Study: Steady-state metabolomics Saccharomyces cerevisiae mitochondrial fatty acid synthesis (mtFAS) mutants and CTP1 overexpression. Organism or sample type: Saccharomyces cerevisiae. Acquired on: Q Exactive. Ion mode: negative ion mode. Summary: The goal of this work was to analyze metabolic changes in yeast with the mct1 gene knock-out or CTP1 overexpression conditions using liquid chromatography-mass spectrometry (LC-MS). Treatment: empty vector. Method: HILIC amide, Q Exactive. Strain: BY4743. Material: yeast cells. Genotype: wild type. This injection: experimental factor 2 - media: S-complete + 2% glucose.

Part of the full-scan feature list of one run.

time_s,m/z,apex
112,433.155,1.0e7
112,341.270,3.7e6
112,413.124,2.1e6
112,263.165,2.0e6
112,359.994,1.7e6
112,409.226,1.5e6
112,178.062,1.5e6
112,74.383,1.5e6
112,267.196,5.7e6
112,283.192,4.3e6
112,294.244,3.0e6
112,292.228,2.4e6
112,119.976,2.4e6
112,627.153,2.1e6
112,494.157,1.7e6
113,279.124,5.1e6
113,326.147,2.9e6
113,301.023,6.6e6
113,270.215,5.9e6
113,241.217,5.6e6
113,285.207,5.3e6
113,387.025,4.2e6
113,376.042,2.7e6
113,110.976,2.5e6
113,547.117,9.5e6
113,300.026,8.6e6
113,134.895,7.1e6
113,379.216,6.7e6
113,98.956,6.4e6
113,110.958,6.1e6
113,421.272,3.4e6
113,126.905,3.4e6
113,432.288,3.3e6
113,389.291,3.1e6
113,637.409,3.1e6
113,707.110,3.0e6
113,171.103,2.3e6
113,117.929,2.2e6
113,393.195,1.9e6
113,325.184,1.9e6
113,74.384,1.9e6
113,609.377,1.7e6
113,433.012,9.0e6
113,653.302,5.2e6
113,253.231,5.1e6
113,671.312,4.6e6
113,74.160,3.1e6
113,325.275,2.5e6
113,287.223,2.0e6
113,137.987,2.0e6
113,74.271,1.4e6
113,312.254,1.4e6
114,445.186,7.5e6
114,430.195,4.5e6
114,499.364,4.4e6
114,165.056,4.3e6
114,493.154,4.2e6
114,576.076,3.3e6
114,683.416,2.6e6
114,461.183,2.3e6
114,509.203,2.2e6
114,251.202,2.0e6
114,506.203,2.0e6
114,477.181,2.0e6
114,488.193,1.9e6
114,491.192,1.7e6
114,241.181,1.6e6
114,213.186,3.7e6
114,493.244,2.2e6
114,440.208,2.0e6
114,431.302,1.9e6
114,827.401,1.8e6
114,159.082,1.8e6
114,727.442,1.6e6
114,335.152,6.5e6
114,249.150,2.5e6
114,231.175,2.4e6
115,150.067,4.8e6
115,495.214,1.6e6
115,170.073,1.6e6
115,151.052,1.4e6
115,470.182,2.6e6
115,485.348,2.4e6
115,433.317,2.3e6
115,459.237,1.8e6
115,639.404,4.7e6
115,309.171,2.0e6
115,541.375,1.8e6
115,283.228,1.5e6
116,261.016,2.5e6
116,419.302,2.0e6
116,150.989,1.5e6
116,158.901,2.4e6
116,178.881,2.3e6
116,79.957,2.2e6
116,225.062,8.7e6
116,295.228,6.7e6
116,331.016,6.0e6
116,284.974,5.3e6
116,227.029,4.1e6
116,448.174,3.1e6
116,234.001,2.9e6
116,163.040,2.5e6
116,284.223,4.8e6
116,585.357,3.0e6
116,179.020,1.7e6
116,201.150,1.4e6
117,145.016,2.0e6
117,209.058,1.5e6
117,243.196,9.3e6
117,82.030,4.1e6
117,82.041,4.1e6
117,166.041,7.6e6
117,187.134,6.2e6
117,226.007,5.7e6
117,227.005,4.2e6
117,150.009,2.8e6
117,220.147,2.5e6
117,371.317,2.1e6
117,151.007,2.0e6
117,332.016,1.6e6
117,429.301,1.6e6
117,296.119,1.6e6
118,226.085,1.5e6
118,457.151,2.9e6
118,132.040,2.6e6
118,122.056,1.8e6
118,250.085,1.8e6
118,208.063,1.7e6
118,263.105,1.5e6
118,129.056,6.0e6
118,202.074,4.8e6
118,230.068,1.8e6
118,129.034,1.7e6
118,187.082,1.4e6
119,270.215,9.7e6
119,358.993,9.3e6
119,396.247,4.9e6
119,185.155,4.0e6
119,343.285,4.0e6
119,227.105,3.8e6
119,158.061,3.1e6
119,201.090,2.9e6
119,240.089,1.7e6
119,257.116,1.7e6
119,218.105,1.5e6
119,323.223,1.5e6
119,305.127,2.1e6
119,77.014,1.8e6
119,276.100,1.6e6
119,130.029,1.6e6
119,133.016,1.5e6
119,549.076,8.2e6
119,200.094,6.6e6
119,252.100,6.0e6
119,82.041,5.7e6
119,211.074,5.2e6
119,239.105,4.5e6
119,188.058,4.5e6
119,82.030,4.0e6
119,223.074,3.9e6
119,229.084,3.6e6
119,199.074,3.5e6
119,148.063,3.3e6
119,224.094,3.2e6
119,243.100,3.2e6
119,255.100,2.7e6
119,264.100,2.7e6
119,241.085,2.5e6
119,238.085,2.3e6
119,291.111,2.3e6
119,254.116,2.2e6
119,197.058,2.2e6
119,253.121,2.1e6
119,162.031,2.0e6
119,214.110,1.9e6
119,176.094,1.8e6
119,215.105,1.8e6
119,241.121,1.7e6
119,303.111,1.7e6
119,267.100,1.6e6
119,280.095,1.6e6
119,189.042,1.6e6
119,197.155,1.6e6
119,227.069,1.6e6
119,280.132,1.5e6
119,236.094,1.5e6
119,217.084,1.4e6
119,279.111,1.4e6
120,84.029,1.5e6
120,226.110,1.5e6
120,475.198,4.4e6
120,215.165,4.3e6
120,326.093,4.2e6
120,135.046,3.9e6
120,489.213,3.2e6
120,255.197,2.3e6
120,204.089,2.4e6
120,173.118,7.6e6
120,223.061,6.1e6
